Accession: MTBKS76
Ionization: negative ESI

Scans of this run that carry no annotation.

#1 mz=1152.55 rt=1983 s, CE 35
x=1106.21 y=1000

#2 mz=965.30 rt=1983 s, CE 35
x=301.01 y=55; x=591.17 y=23; x=609.07 y=58; x=663.24 y=49; x=723.04 y=270; x=724.12 y=70; x=741.10 y=1000; x=742.17 y=312; x=903.11 y=119; x=904.23 y=88; x=905.12 y=232; x=906.20 y=94; x=947.12 y=325; x=948.25 y=149

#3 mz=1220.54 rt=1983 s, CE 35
x=1106.20 y=25; x=1174.13 y=1000

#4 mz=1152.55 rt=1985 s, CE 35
x=1106.23 y=1000

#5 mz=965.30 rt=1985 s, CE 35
x=301.07 y=42; x=609.19 y=71; x=663.17 y=56; x=723.10 y=219; x=724.12 y=61; x=741.05 y=1000; x=742.09 y=297; x=903.11 y=97; x=904.36 y=78; x=905.16 y=147; x=906.20 y=86; x=947.09 y=275; x=948.17 y=82

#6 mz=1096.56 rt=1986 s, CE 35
x=933.38 y=23; x=1048.34 y=100; x=1050.21 y=1000

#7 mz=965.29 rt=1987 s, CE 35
x=300.97 y=41; x=609.04 y=54; x=663.15 y=38; x=723.05 y=217; x=724.10 y=54; x=741.11 y=1000; x=742.08 y=290; x=903.13 y=117; x=904.38 y=82; x=905.17 y=201; x=906.13 y=64; x=947.08 y=296; x=948.13 y=98

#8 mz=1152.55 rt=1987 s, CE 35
x=1106.23 y=1000

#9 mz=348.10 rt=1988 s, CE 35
x=207.00 y=920; x=208.07 y=40; x=278.84 y=31; x=290.81 y=239; x=304.03 y=1000; x=305.14 y=49

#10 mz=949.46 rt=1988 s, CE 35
x=571.29 y=33; x=607.31 y=56; x=625.41 y=25; x=723.25 y=36; x=741.13 y=212; x=742.19 y=97; x=743.15 y=27; x=751.35 y=210; x=752.27 y=147; x=769.32 y=129; x=770.36 y=57; x=787.35 y=1000; x=788.36 y=409; x=903.21 y=52; x=913.28 y=84; x=914.18 y=25; x=931.29 y=224; x=932.36 y=116

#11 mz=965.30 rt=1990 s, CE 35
x=301.10 y=40; x=609.15 y=65; x=663.14 y=39; x=723.08 y=190; x=724.19 y=59; x=741.03 y=1000; x=742.13 y=312; x=819.14 y=22; x=903.13 y=139; x=904.28 y=79; x=905.10 y=174; x=906.21 y=77; x=947.05 y=250; x=948.09 y=102

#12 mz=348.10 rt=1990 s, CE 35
x=207.01 y=957; x=208.11 y=38; x=290.85 y=250; x=303.98 y=1000; x=305.01 y=55

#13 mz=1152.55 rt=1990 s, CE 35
x=1106.21 y=1000

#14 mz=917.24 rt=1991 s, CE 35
x=723.12 y=168; x=724.14 y=53; x=741.04 y=1000; x=742.08 y=306; x=755.08 y=54

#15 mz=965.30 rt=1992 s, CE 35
x=301.06 y=35; x=609.11 y=50; x=663.10 y=48; x=723.09 y=189; x=724.15 y=84; x=741.10 y=1000; x=742.06 y=311; x=823.10 y=23; x=903.10 y=82; x=904.12 y=59; x=905.09 y=188; x=906.17 y=103; x=947.09 y=270; x=948.06 y=120

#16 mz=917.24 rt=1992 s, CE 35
x=723.03 y=141; x=724.17 y=47; x=741.12 y=1000; x=742.07 y=294; x=755.07 y=65; x=756.20 y=21

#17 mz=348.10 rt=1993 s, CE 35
x=206.97 y=930; x=208.06 y=29; x=278.80 y=25; x=290.89 y=249; x=303.98 y=1000; x=305.12 y=46

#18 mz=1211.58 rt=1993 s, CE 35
x=755.29 y=35; x=887.29 y=120; x=888.27 y=48; x=917.25 y=79; x=918.34 y=43; x=987.06 y=44; x=1049.37 y=1000; x=1050.34 y=458; x=1079.31 y=55; x=1080.34 y=25

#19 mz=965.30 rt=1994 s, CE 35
x=301.03 y=39; x=591.00 y=24; x=609.20 y=64; x=663.19 y=36; x=723.08 y=232; x=724.03 y=63; x=741.01 y=1000; x=742.17 y=309; x=823.27 y=25; x=903.16 y=115; x=904.24 y=81; x=905.17 y=170; x=906.18 y=70; x=929.26 y=22; x=947.08 y=232; x=948.05 y=111

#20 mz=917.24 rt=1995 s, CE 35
x=723.07 y=179; x=724.06 y=55; x=741.09 y=1000; x=742.20 y=339; x=755.14 y=51

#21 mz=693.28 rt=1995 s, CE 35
x=504.16 y=40; x=536.09 y=1000; x=537.16 y=210; x=661.06 y=26; x=675.16 y=34

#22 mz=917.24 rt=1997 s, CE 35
x=723.06 y=162; x=724.12 y=55; x=741.15 y=1000; x=742.07 y=332; x=755.11 y=55

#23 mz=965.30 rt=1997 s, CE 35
x=301.04 y=38; x=609.03 y=70; x=663.22 y=42; x=723.04 y=217; x=724.12 y=68; x=741.08 y=1000; x=742.06 y=319; x=823.15 y=22; x=903.04 y=141; x=904.37 y=80; x=905.21 y=166; x=906.15 y=62; x=947.12 y=268; x=948.21 y=101

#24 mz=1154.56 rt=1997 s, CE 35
x=1048.36 y=91; x=1106.30 y=173; x=1107.42 y=148; x=1108.28 y=1000

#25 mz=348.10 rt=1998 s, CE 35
x=206.97 y=867; x=208.11 y=48; x=278.93 y=28; x=290.89 y=257; x=304.01 y=1000; x=304.99 y=68

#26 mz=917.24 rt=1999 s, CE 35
x=723.06 y=169; x=724.19 y=49; x=741.11 y=1000; x=742.07 y=327; x=755.12 y=53; x=756.16 y=21

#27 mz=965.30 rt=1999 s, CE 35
x=300.97 y=33; x=609.04 y=69; x=663.27 y=48; x=723.04 y=201; x=724.15 y=49; x=741.10 y=1000; x=742.08 y=349; x=823.12 y=28; x=903.06 y=110; x=904.05 y=64; x=905.13 y=172; x=906.20 y=113; x=929.12 y=30; x=947.22 y=267; x=948.22 y=124

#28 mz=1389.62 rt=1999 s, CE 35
x=1063.54 y=803; x=1064.54 y=231; x=1065.73 y=520; x=1225.66 y=268; x=1226.76 y=229; x=1227.37 y=355; x=1257.15 y=304; x=1285.21 y=344; x=1287.23 y=301; x=1340.03 y=236; x=1341.86 y=1000; x=1352.68 y=312; x=1353.35 y=342; x=1358.67 y=383; x=1364.33 y=267; x=1367.37 y=576; x=1369.34 y=377; x=1370.21 y=656

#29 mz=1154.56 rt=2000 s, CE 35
x=1048.28 y=92; x=1106.33 y=185; x=1107.45 y=156; x=1108.26 y=1000

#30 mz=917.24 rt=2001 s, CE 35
x=723.08 y=171; x=724.17 y=45; x=741.09 y=1000; x=742.06 y=304; x=755.09 y=58; x=756.19 y=25

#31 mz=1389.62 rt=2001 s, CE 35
x=690.27 y=133; x=753.20 y=125; x=886.21 y=156; x=1047.31 y=411; x=1063.09 y=241; x=1064.31 y=700; x=1065.42 y=372; x=1076.29 y=225; x=1226.32 y=540; x=1256.08 y=141; x=1258.91 y=133; x=1296.94 y=182; x=1341.55 y=142; x=1342.70 y=145; x=1367.31 y=680; x=1368.70 y=1000; x=1372.56 y=153; x=1375.40 y=206

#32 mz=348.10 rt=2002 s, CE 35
x=207.02 y=1000; x=208.08 y=37; x=278.90 y=23; x=290.88 y=266; x=304.02 y=983; x=305.03 y=58

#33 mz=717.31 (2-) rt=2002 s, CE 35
x=558.10 y=23; x=649.21 y=26; x=670.29 y=48; x=671.21 y=398; x=671.89 y=192; x=673.12 y=24; x=693.43 y=64; x=694.25 y=1000; x=695.27 y=41; x=1341.20 y=20; x=1343.35 y=693; x=1344.37 y=404

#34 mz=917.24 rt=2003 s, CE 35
x=723.07 y=162; x=724.11 y=40; x=741.09 y=1000; x=742.07 y=293; x=755.12 y=54

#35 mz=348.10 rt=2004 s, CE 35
x=207.00 y=993; x=208.01 y=33; x=278.93 y=23; x=290.83 y=244; x=303.98 y=1000; x=305.00 y=44

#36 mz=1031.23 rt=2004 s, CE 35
x=523.21 y=131; x=690.28 y=173; x=804.93 y=207; x=810.93 y=402; x=842.95 y=127; x=854.59 y=206; x=900.35 y=131; x=917.25 y=598; x=949.43 y=891; x=950.43 y=316; x=951.37 y=132; x=963.51 y=152; x=983.47 y=836; x=984.17 y=1000; x=985.21 y=400; x=991.90 y=136; x=1011.34 y=257; x=1012.58 y=166

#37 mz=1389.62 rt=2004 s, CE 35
x=739.30 y=286; x=762.96 y=259; x=1037.86 y=342; x=1048.60 y=255; x=1063.29 y=749; x=1075.57 y=417; x=1225.43 y=264; x=1227.39 y=377; x=1252.14 y=415; x=1340.76 y=443; x=1341.72 y=454; x=1342.60 y=427; x=1347.32 y=265; x=1367.55 y=818; x=1368.49 y=310; x=1369.52 y=1000; x=1370.92 y=586; x=1371.59 y=306

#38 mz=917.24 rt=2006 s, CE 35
x=723.07 y=157; x=724.12 y=52; x=741.11 y=1000; x=742.09 y=303; x=755.14 y=59

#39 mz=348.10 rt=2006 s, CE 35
x=206.99 y=1000; x=208.11 y=24; x=279.04 y=23; x=290.87 y=260; x=304.07 y=991; x=305.15 y=48

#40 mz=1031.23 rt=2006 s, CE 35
x=536.77 y=65; x=707.30 y=80; x=724.79 y=155; x=797.24 y=145; x=821.77 y=90; x=846.03 y=78; x=901.35 y=70; x=917.12 y=301; x=917.90 y=138; x=939.18 y=75; x=949.34 y=1000; x=950.55 y=220; x=951.26 y=293; x=952.33 y=76; x=982.94 y=114; x=983.91 y=759; x=984.95 y=591; x=994.10 y=222

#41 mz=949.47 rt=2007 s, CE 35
x=607.37 y=77; x=608.49 y=51; x=625.25 y=37; x=723.07 y=82; x=724.17 y=56; x=741.11 y=781; x=742.12 y=290; x=743.23 y=93; x=751.38 y=166; x=752.32 y=94; x=755.33 y=35; x=769.32 y=81; x=770.27 y=31; x=787.36 y=1000; x=788.43 y=360; x=913.37 y=58; x=931.41 y=207; x=932.35 y=74

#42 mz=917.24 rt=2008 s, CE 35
x=723.03 y=138; x=724.04 y=55; x=741.11 y=1000; x=742.10 y=291; x=755.09 y=58

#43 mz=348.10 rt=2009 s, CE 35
x=206.97 y=956; x=208.10 y=40; x=278.93 y=25; x=290.95 y=274; x=303.98 y=1000; x=305.06 y=38

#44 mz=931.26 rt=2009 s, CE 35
x=299.07 y=21; x=631.25 y=25; x=707.11 y=1000; x=708.17 y=323; x=721.07 y=106; x=722.10 y=35; x=725.10 y=636; x=726.04 y=162; x=739.05 y=271; x=740.03 y=96; x=751.03 y=46; x=765.09 y=28

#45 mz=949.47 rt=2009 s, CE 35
x=607.29 y=70; x=608.32 y=34; x=723.09 y=46; x=741.11 y=554; x=742.06 y=231; x=743.08 y=39; x=751.25 y=226; x=752.35 y=87; x=755.22 y=26; x=769.40 y=98; x=770.49 y=36; x=787.28 y=1000; x=788.33 y=325; x=902.81 y=33; x=913.32 y=109; x=914.42 y=27; x=931.35 y=140; x=932.39 y=60

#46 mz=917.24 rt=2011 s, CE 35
x=723.06 y=164; x=724.05 y=46; x=741.03 y=1000; x=742.18 y=311; x=755.06 y=55

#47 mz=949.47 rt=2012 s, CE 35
x=589.29 y=26; x=607.36 y=65; x=625.34 y=39; x=723.14 y=25; x=724.14 y=21; x=741.08 y=281; x=742.04 y=93; x=743.06 y=24; x=751.27 y=266; x=752.36 y=78; x=769.20 y=109; x=770.26 y=32; x=787.35 y=1000; x=788.32 y=404; x=913.37 y=65; x=914.37 y=52; x=931.36 y=185; x=932.37 y=51

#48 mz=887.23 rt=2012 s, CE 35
x=723.05 y=101; x=724.11 y=27; x=741.12 y=1000; x=742.11 y=304

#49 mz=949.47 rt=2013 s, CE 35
x=607.43 y=51; x=625.44 y=36; x=626.45 y=23; x=741.14 y=127; x=742.16 y=47; x=743.04 y=27; x=751.34 y=247; x=752.33 y=94; x=769.24 y=101; x=770.33 y=30; x=787.33 y=1000; x=788.33 y=337; x=913.25 y=57; x=914.30 y=26; x=931.30 y=156; x=932.26 y=79

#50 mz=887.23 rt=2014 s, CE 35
x=723.06 y=94; x=724.03 y=34; x=741.10 y=1000; x=742.10 y=327

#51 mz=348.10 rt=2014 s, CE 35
x=207.01 y=1000; x=208.08 y=28; x=278.77 y=25; x=290.92 y=262; x=304.00 y=986; x=304.99 y=39

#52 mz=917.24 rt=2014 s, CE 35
x=723.11 y=152; x=724.09 y=45; x=741.10 y=1000; x=742.17 y=274; x=755.04 y=55

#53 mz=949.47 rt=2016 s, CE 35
x=607.27 y=94; x=608.37 y=34; x=625.28 y=34; x=741.15 y=54; x=742.13 y=26; x=751.25 y=255; x=752.27 y=111; x=769.42 y=101; x=770.42 y=31; x=787.31 y=1000; x=788.33 y=406; x=913.28 y=65; x=914.32 y=27; x=931.31 y=169; x=932.38 y=69

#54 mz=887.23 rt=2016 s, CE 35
x=723.07 y=102; x=724.06 y=30; x=741.17 y=1000; x=742.10 y=330

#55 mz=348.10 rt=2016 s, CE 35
x=207.00 y=935; x=208.09 y=36; x=278.83 y=29; x=290.87 y=248; x=304.07 y=1000; x=305.13 y=35

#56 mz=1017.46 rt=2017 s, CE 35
x=971.26 y=1000

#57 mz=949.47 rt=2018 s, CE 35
x=589.30 y=22; x=607.29 y=75; x=608.35 y=30; x=625.32 y=25; x=751.25 y=269; x=752.36 y=97; x=769.36 y=93; x=787.31 y=1000; x=788.38 y=419; x=913.35 y=71; x=931.39 y=201; x=932.34 y=81

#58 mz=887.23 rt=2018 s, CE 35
x=723.04 y=95; x=724.18 y=34; x=741.06 y=1000; x=742.11 y=308

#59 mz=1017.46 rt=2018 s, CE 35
x=971.28 y=1000

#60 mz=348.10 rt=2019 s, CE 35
x=207.00 y=944; x=208.08 y=32; x=278.91 y=22; x=290.89 y=235; x=304.00 y=1000; x=304.98 y=54

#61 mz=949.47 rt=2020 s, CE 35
x=607.32 y=90; x=608.32 y=28; x=625.38 y=25; x=751.25 y=233; x=752.32 y=85; x=769.27 y=91; x=770.41 y=37; x=787.27 y=1000; x=788.27 y=389; x=913.28 y=53; x=914.26 y=39; x=931.28 y=163; x=932.24 y=97

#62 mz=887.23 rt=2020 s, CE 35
x=723.04 y=98; x=724.13 y=31; x=741.10 y=1000; x=742.08 y=327

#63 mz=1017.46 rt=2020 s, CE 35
x=971.24 y=1000

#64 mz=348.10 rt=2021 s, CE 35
x=207.00 y=969; x=208.04 y=38; x=278.95 y=22; x=290.88 y=230; x=303.99 y=1000; x=305.10 y=53

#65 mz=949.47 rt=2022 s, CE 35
x=607.19 y=78; x=625.35 y=27; x=751.30 y=284; x=752.39 y=158; x=769.31 y=87; x=770.27 y=38; x=787.40 y=1000; x=788.41 y=368; x=913.35 y=83; x=914.33 y=23; x=931.31 y=154; x=932.38 y=89

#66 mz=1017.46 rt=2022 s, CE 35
x=971.30 y=1000

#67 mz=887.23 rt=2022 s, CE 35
x=723.11 y=109; x=724.15 y=30; x=741.09 y=1000; x=742.11 y=303

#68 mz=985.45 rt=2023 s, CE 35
x=938.89 y=33; x=949.32 y=1000; x=950.44 y=31; x=952.37 y=25

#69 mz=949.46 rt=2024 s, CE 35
x=607.26 y=70; x=625.29 y=25; x=751.31 y=247; x=752.26 y=94; x=769.36 y=98; x=770.33 y=31; x=787.32 y=1000; x=788.35 y=378; x=913.26 y=91; x=914.36 y=31; x=931.36 y=137; x=932.32 y=60

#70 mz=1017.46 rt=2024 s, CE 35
x=971.31 y=1000

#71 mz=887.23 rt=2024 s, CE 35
x=723.09 y=99; x=724.17 y=28; x=741.10 y=1000; x=742.09 y=330

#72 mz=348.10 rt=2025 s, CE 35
x=206.92 y=946; x=208.02 y=38; x=278.83 y=22; x=290.85 y=244; x=303.99 y=1000; x=304.99 y=64

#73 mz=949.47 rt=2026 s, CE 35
x=571.18 y=22; x=589.32 y=36; x=607.18 y=96; x=608.26 y=38; x=625.24 y=29; x=751.30 y=304; x=752.28 y=136; x=769.40 y=144; x=770.41 y=52; x=787.33 y=1000; x=788.31 y=365; x=913.29 y=102; x=914.29 y=35; x=931.36 y=197; x=932.34 y=110

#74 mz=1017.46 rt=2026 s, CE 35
x=971.28 y=1000
